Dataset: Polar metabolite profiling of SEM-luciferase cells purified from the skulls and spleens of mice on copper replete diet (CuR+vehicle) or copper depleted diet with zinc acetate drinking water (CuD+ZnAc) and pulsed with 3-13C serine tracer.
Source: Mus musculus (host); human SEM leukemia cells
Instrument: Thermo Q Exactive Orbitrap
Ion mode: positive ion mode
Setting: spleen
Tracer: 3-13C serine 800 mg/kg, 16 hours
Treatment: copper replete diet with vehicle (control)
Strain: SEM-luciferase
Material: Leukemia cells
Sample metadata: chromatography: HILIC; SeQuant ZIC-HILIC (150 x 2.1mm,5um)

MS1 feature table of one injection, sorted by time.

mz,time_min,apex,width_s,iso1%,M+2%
254.013,8.74,3.2e5,14,-,-
520.081,8.74,3.1e5,10,-,-
604.026,8.74,2.4e5,10,-,-
96.044,8.74,2.4e5,31,-,-
350.310,8.74,2.3e5,98,-,-
538.010,8.74,2.2e5,41,-,-
193.158,8.74,1.9e5,11,-,-
73.076,8.76,4.0e5,19,-,-
260.019,8.76,3.0e5,9,-,-
570.423,8.76,2.8e5,48,-,-
168.068,8.76,2.8e5,13,-,-
353.079,8.76,2.6e5,10,-,-
333.093,8.76,2.1e5,13,-,-
170.092,8.76,1.9e5,8,-,-
189.086,8.76,1.8e5,14,-,-
382.056,8.76,1.8e5,15,-,-
533.349,8.78,2.3e5,15,-,-
234.072,8.78,1.7e5,16,-,-
291.059,8.78,1.6e5,7,-,-
222.109,8.78,1.5e5,23,-,-
256.169,8.78,1.4e5,13,-,-
148.079,8.80,7.1e5,21,-,-
421.088,8.80,6.3e5,11,-,-
412.091,8.80,3.5e5,11,-,-
548.108,8.80,3.3e5,13,-,-
303.056,8.80,2.8e5,14,-,-
388.234,8.80,2.2e5,8,-,-
87.091,8.80,2.0e5,21,-,-
101.115,8.80,1.9e5,13,-,-
112.095,8.80,1.6e5,7,-,-
353.307,8.80,1.4e5,5,-,-
251.179,8.80,1.3e5,8,-,-
409.055,8.82,4.4e5,15,-,-
242.122,8.82,2.9e5,29,-,-
150.026,8.82,2.4e5,36,-,-
280.153,8.82,2.4e5,13,-,-
157.079,8.82,1.7e5,8,-,-
158.080,8.82,1.5e5,6,-,-
88.112,8.84,7.6e5,25,-,-
70.065,8.84,5.6e5,7,-,-
178.008,8.84,3.9e5,11,-,-
298.028,8.84,2.9e5,17,-,-
358.081,8.84,2.3e5,15,-,-
142.049,8.84,2.0e5,9,-,-
166.026,8.84,1.7e5,11,-,-
114.054,8.86,7.8e5,19,-,-
177.099,8.86,7.4e5,17,-,-
178.106,8.86,6.0e5,16,-,-
157.060,8.86,5.9e5,10,-,-
176.094,8.86,4.3e5,15,-,-
184.087,8.86,3.8e5,14,-,-
112.086,8.86,3.3e5,26,-,-
92.046,8.86,3.1e5,17,-,-
158.092,8.86,2.9e5,13,-,-
270.046,8.86,2.2e5,13,-,-
164.091,8.86,2.2e5,11,-,-
435.194,8.86,2.1e5,165,-,-
415.006,8.86,2.1e5,9,-,-
210.194,8.86,1.9e5,272,-,-
214.069,8.86,1.7e5,10,-,-
280.093,8.86,1.5e5,8,-,-
159.069,8.88,3.6e5,8,-,-
363.170,8.88,2.2e5,15,-,-
411.355,8.88,1.8e5,40,-,-
120.101,8.88,1.7e5,11,-,-
720.092,8.90,8.9e5,13,35,-
710.083,8.90,5.1e5,13,49,-
630.050,8.90,4.9e5,13,-,-
332.032,8.90,4.3e5,13,-,-
133.097,8.90,3.7e5,14,-,-
324.031,8.90,2.9e5,11,-,-
246.150,8.90,2.8e5,13,-,-
543.992,8.90,2.1e5,11,-,-
405.176,8.90,1.8e5,11,-,-
150.112,8.90,1.6e5,13,-,-
174.075,8.90,1.5e5,7,-,-
473.235,8.90,1.4e5,10,-,-
660.041,8.90,1.3e5,7,-,-
282.053,8.90,1.3e5,14,-,-
221.000,8.92,7.2e5,32,-,-
200.102,8.92,6.6e5,11,-,-
70.065,8.92,6.3e5,7,-,-
141.065,8.92,4.9e5,16,-,-
345.089,8.92,4.8e5,13,-,-
691.104,8.92,4.3e5,15,-,-
130.097,8.92,3.0e5,16,-,-
479.017,8.92,2.9e5,8,-,-
438.195,8.92,2.8e5,96,-,-
134.049,8.92,2.6e5,8,-,-
317.042,8.92,2.2e5,13,-,-
125.037,8.92,1.9e5,23,-,-
274.061,8.92,1.8e5,11,-,-
328.095,8.92,1.7e5,28,-,-
167.048,8.92,1.7e5,8,-,-
185.091,8.92,1.5e5,14,-,-
102.091,8.92,1.4e5,24,-,-
512.382,8.92,1.3e5,9,-,-
160.073,8.93,3.9e5,18,-,-
680.132,8.93,2.8e5,11,-,-
205.189,8.93,2.2e5,75,-,-
